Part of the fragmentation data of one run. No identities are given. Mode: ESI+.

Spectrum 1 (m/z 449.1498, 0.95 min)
(116.9676,6)
(141.0680,2)
(175.0182,2)
(244.8196,7)
(255.0028,5)
(261.0002,4)
(262.8574,2)
(337.0239,60)
(368.9948,8)
(388.9767,2)
(393.0867,100)
(405.1269,3)
(431.0260,9)
(449.1479,55)

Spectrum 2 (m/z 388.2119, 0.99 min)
(59.0626,5)
(116.9682,4)
(129.0536,7)
(163.0736,9)
(175.0165,32)
(194.1290,7)
(195.0366,2)
(231.0770,5)
(231.0877,2)
(241.1785,8)
(259.0746,13)
(287.1469,3)
(314.1976,23)
(315.1354,97)
(370.0455,6)
(371.1967,100)
(371.2333,17)
(388.2137,74)

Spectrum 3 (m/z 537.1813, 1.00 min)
(116.9664,15)
(134.9752,6)
(195.0345,100)
(481.1790,4)
(537.1847,14)

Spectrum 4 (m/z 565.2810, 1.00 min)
(59.0634,3)
(116.9687,4)
(195.0358,31)
(268.9479,4)
(295.0000,2)
(310.9979,8)
(329.0096,12)
(353.0436,4)
(371.0548,100)
(565.2808,30)

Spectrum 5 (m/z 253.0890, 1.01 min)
(59.0640,44)
(114.9519,4)
(116.9679,74)
(134.9776,8)
(152.9890,2)
(195.0354,100)
(253.0886,10)

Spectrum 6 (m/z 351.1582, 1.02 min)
(133.0318,8)
(149.0258,8)
(165.0687,4)
(193.0654,60)
(195.0351,7)
(197.1464,5)
(203.0875,7)
(218.0757,12)
(221.0563,3)
(221.0954,16)
(231.0821,15)
(232.9690,5)
(232.9837,10)
(233.0564,19)
(249.0961,5)
(259.0735,13)
(277.0831,100)
(292.9998,3)
(309.1349,6)
(351.1586,33)

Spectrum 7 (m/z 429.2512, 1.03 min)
(59.0645,48)
(116.9668,25)
(134.9765,2)
(195.0358,70)
(195.0561,3)
(235.0687,23)
(235.1573,2)
(237.0767,4)
(278.9960,9)
(295.0081,5)
(295.2019,5)
(329.0188,10)
(341.0134,8)
(368.9622,8)
(368.9826,5)
(369.0300,8)
(371.0504,76)
(371.0842,8)
(412.3190,9)
(429.2474,100)

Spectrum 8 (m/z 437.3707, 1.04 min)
(59.0645,100)
(59.0869,10)
(98.9757,5)
(145.1008,3)
(195.0316,27)
(256.9618,9)
(316.9805,9)
(323.1342,5)
(377.0864,5)
(377.2169,60)
(377.2645,5)
(377.2837,5)
(379.2206,16)
(384.3347,10)
(385.3170,10)
(419.2511,33)
(420.1597,27)
(420.3159,25)
(420.3289,27)
(437.3670,15)

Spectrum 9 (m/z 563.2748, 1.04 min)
(59.0623,14)
(59.0735,4)
(116.9722,1)
(152.9910,3)
(195.0343,16)
(326.9835,7)
(369.0433,21)
(371.0543,1)
(503.1977,5)
(503.2246,7)
(503.2626,12)
(521.3089,5)
(563.2738,100)

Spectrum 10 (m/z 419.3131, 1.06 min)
(59.0635,5)
(59.0776,14)
(81.0744,16)
(149.0232,70)
(154.9295,53)
(221.1499,9)
(271.1776,20)
(293.1749,21)
(314.9940,72)
(318.1840,33)
(336.1615,45)
(337.1982,11)
(358.9562,23)
(359.1875,35)
(377.2132,36)
(401.3000,98)
(419.3086,100)

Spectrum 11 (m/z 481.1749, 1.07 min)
(83.0519,1)
(165.0285,2)
(175.0188,2)
(195.0399,22)
(217.0211,4)
(257.0685,2)
(313.1133,3)
(313.1299,4)
(369.0430,6)
(387.0032,2)
(390.9733,5)
(403.0330,7)
(425.1122,54)
(444.9800,1)
(462.9795,4)
(463.1367,2)
(481.1784,100)

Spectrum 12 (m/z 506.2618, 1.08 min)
(86.1000,6)
(104.1084,10)
(162.9458,3)
(184.0762,4)
(337.0259,7)
(383.9740,12)
(391.1547,4)
(447.1877,10)
(447.2160,4)
(450.2564,2)
(506.2637,100)

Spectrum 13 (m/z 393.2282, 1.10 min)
(149.0233,28)
(151.0248,2)
(195.0373,3)
(217.0180,4)
(232.9869,6)
(268.1488,2)
(279.1577,4)
(291.1807,3)
(293.1873,9)
(302.1794,9)
(334.2489,2)
(376.2592,100)

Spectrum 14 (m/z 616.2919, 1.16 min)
(104.1088,5)
(184.0746,3)
(195.0378,4)
(422.2302,6)
(497.1964,3)
(498.1480,9)
(500.2449,6)
(555.8856,5)
(556.2682,18)
(556.2924,4)
(557.1638,52)
(572.1805,7)
(581.3456,3)
(614.2209,3)
(616.2916,100)

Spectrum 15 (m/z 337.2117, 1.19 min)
(59.0636,68)
(59.0727,28)
(84.0853,9)
(143.1197,6)
(161.0603,16)
(195.0394,40)
(216.9492,28)
(237.1257,5)
(254.1443,5)
(276.9337,11)
(319.1911,6)
(337.2146,100)

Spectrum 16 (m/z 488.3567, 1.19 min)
(89.0611,3)
(133.0942,4)
(359.2080,48)
(471.3272,57)
(488.3567,100)

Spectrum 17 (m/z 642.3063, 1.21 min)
(104.1093,4)
(162.9450,1)
(184.0714,1)
(218.9703,1)
(282.0420,1)
(296.0540,1)
(343.1971,14)
(399.2222,1)
(463.1909,2)
(467.1891,1)
(479.1841,7)
(523.2175,4)
(526.2548,8)
(582.2908,29)
(582.3585,1)
(612.3107,3)
(642.3092,100)

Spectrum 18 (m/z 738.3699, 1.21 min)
(184.0724,29)
(526.3314,3)
(544.3403,100)
(738.3709,19)

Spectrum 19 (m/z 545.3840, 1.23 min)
(86.0980,3)
(104.1077,5)
(125.0005,5)
(184.0736,100)
(185.0763,26)
(527.3345,17)
(543.6221,3)

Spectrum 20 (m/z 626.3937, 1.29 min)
(104.1083,7)
(184.0730,13)
(510.2823,4)
(550.3253,4)
(566.3108,7)
(568.3391,100)

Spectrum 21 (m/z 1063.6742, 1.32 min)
(184.0734,2)
(502.3292,1)
(520.3400,10)
(526.3287,1)
(544.3403,11)
(623.4404,1)
(647.4383,1)
(1060.2920,2)
(1063.6727,100)

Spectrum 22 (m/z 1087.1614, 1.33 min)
(104.1084,1)
(184.0719,1)
(502.3380,1)
(520.3391,7)
(526.3278,1)
(542.3196,1)
(543.3229,1)
(544.3400,9)
(545.3419,1)
(566.3174,1)
(567.3190,1)
(623.4398,1)
(647.4384,1)
(1063.6682,11)
(1064.6714,1)
(1083.7051,1)
(1085.6490,1)
(1087.1613,100)

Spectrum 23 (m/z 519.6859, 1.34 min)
(184.0730,100)
(258.1066,2)
(501.3908,9)
(502.3304,100)

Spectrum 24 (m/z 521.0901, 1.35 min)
(60.0870,3)
(86.0977,7)
(104.1084,20)
(124.9996,13)
(166.0609,6)
(184.0735,100)
(185.0771,5)
(258.1136,7)
(337.2715,4)
(443.2570,3)
(502.3296,49)
(503.3302,12)
(518.6923,4)

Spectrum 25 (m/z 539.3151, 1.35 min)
(104.1076,10)
(136.9322,1)
(184.0727,3)
(236.9868,1)
(240.0981,3)
(316.9536,1)
(319.1906,5)
(319.2107,1)
(319.2185,2)
(337.2699,5)
(375.2243,1)
(439.1980,1)
(443.2545,1)
(455.1901,11)
(499.2216,3)
(502.2582,3)
(502.3300,18)
(502.3531,1)
(509.7720,7)
(539.3141,100)

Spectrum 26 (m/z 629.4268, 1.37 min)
(71.0854,1)
(86.0979,20)
(104.1086,3)
(184.0705,1)
(282.0419,1)
(429.0903,2)
(558.3577,8)
(569.3046,1)
(571.3423,5)
(571.3716,2)
(583.2747,2)
(583.2849,3)
(629.4287,100)

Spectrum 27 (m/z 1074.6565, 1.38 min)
(104.1095,1)
(184.0732,1)
(483.2552,1)
(502.3313,2)
(520.3408,13)
(542.3274,2)
(543.3284,1)
(544.3420,3)
(544.3627,1)
(803.0028,1)
(815.0024,1)
(982.5406,1)
(1039.6741,12)
(1061.6545,2)
(1062.6465,1)
(1062.6785,1)
(1063.6801,5)
(1071.2505,2)
(1074.6626,100)

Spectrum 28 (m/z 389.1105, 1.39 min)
(116.9679,34)
(134.9785,5)
(149.0447,5)
(152.9878,3)
(195.0353,100)
(207.0319,18)
(223.0630,20)
(225.0440,3)
(265.0191,2)
(281.0508,15)
(297.0833,7)
(371.0557,17)

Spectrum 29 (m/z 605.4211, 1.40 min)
(59.0619,1)
(86.0979,17)
(104.1039,1)
(184.0718,4)
(185.0743,2)
(186.0793,2)
(187.0774,2)
(217.0188,4)
(245.1541,2)
(411.0535,2)
(411.0984,2)
(489.2976,5)
(534.3529,3)
(546.3495,10)
(547.3467,34)
(547.3790,3)
(564.1801,3)
(574.3053,7)
(575.3119,5)
(582.2872,2)
(605.4272,100)

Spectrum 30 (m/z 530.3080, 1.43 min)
(103.0438,3)
(104.1068,2)
(124.9993,14)
(133.0994,2)
(157.0517,8)
(184.0734,100)
(185.1318,3)
(225.1113,5)
(343.1923,6)
(388.0386,4)
(389.2704,55)
(389.2984,4)
(438.2016,8)
(455.1958,13)
(471.2529,7)
(479.1855,14)
(530.3058,60)

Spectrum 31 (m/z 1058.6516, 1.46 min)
(104.1048,3)
(518.3181,5)
(518.3521,1)
(520.3452,1)
(534.2867,1)
(787.5207,6)
(955.4316,3)
(955.5711,5)
(1055.2666,3)
(1055.3010,2)
(1058.6426,100)

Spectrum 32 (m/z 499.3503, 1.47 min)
(86.0994,3)
(87.1009,1)
(125.0000,3)
(127.0034,1)
(184.0733,37)
(185.0758,28)
(186.0783,33)
(187.0785,6)
(338.0366,2)
(481.3360,9)
(499.3484,100)

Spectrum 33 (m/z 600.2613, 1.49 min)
(59.0644,22)
(104.1072,1)
(173.1437,1)
(362.0806,1)
(383.1486,1)
(406.0864,2)
(459.2464,3)
(459.2595,2)
(479.1859,2)
(518.3260,11)
(542.3337,1)
(559.1402,1)
(559.1685,5)
(600.2609,100)

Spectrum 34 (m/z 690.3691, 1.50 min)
(184.0731,36)
(478.3290,3)
(496.3405,100)
(630.1881,3)
(690.3692,20)

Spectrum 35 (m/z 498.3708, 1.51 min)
(86.0964,3)
(124.9985,5)
(184.0729,100)
(185.0760,47)
(186.0775,38)
(480.3354,9)

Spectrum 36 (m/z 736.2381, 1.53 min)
(116.9662,8)
(195.0349,95)
(483.2566,4)
(518.3257,4)
(542.1516,6)
(542.3271,13)
(542.3470,4)
(616.1807,10)
(618.1920,7)
(618.2101,10)
(676.2112,3)
(676.2289,21)
(676.3088,6)
(736.2360,100)

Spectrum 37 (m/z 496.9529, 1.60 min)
(86.0987,7)
(104.1085,22)
(125.0007,14)
(166.0627,4)
(184.0740,100)
(185.0779,2)
(258.1094,4)
(313.2740,9)
(419.2575,4)
(478.3296,40)
(479.3333,5)
(494.7714,7)

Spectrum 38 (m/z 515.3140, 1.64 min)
(86.0975,1)
(104.1084,15)
(124.9997,1)
(136.9310,1)
(162.9464,2)
(174.9450,1)
(181.0268,1)
(184.0724,2)
(192.9577,1)
(203.0505,1)
(236.9846,1)
(240.0998,1)
(242.9114,1)
(283.2682,1)
(286.9418,1)
(295.1910,1)
(296.0585,1)
(313.2753,3)
(316.9537,3)
(334.9809,1)
(359.1815,1)
(375.1645,1)
(419.1879,3)
(419.2541,2)
(431.1859,5)
(449.2016,1)
(475.2127,2)
(476.7720,1)
(478.2588,3)
(478.2749,1)
(478.3304,16)
(485.7767,7)
(513.6788,2)
(513.7298,1)
(515.3149,100)

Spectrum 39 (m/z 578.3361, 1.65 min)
(86.1001,2)
(104.1089,15)
(164.9782,2)
(184.0724,13)
(221.0009,3)
(266.0605,2)
(313.2816,2)
(403.2114,2)
(415.2041,3)
(462.2918,11)
(465.0397,2)
(478.3293,8)
(500.3346,2)
(504.3008,2)
(518.3079,3)
(519.2526,7)
(520.3405,2)
(526.3156,6)
(534.2793,1)
(560.3182,3)
(578.3314,100)

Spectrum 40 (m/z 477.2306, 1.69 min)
(117.0109,7)
(147.0207,5)
(159.0210,3)
(165.0311,18)
(183.0422,29)
(229.0024,61)
(379.1063,16)
(417.1608,5)
(435.1699,100)

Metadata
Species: Rattus norvegicus
Material: plasma
Method: QTOF positive mode
Study: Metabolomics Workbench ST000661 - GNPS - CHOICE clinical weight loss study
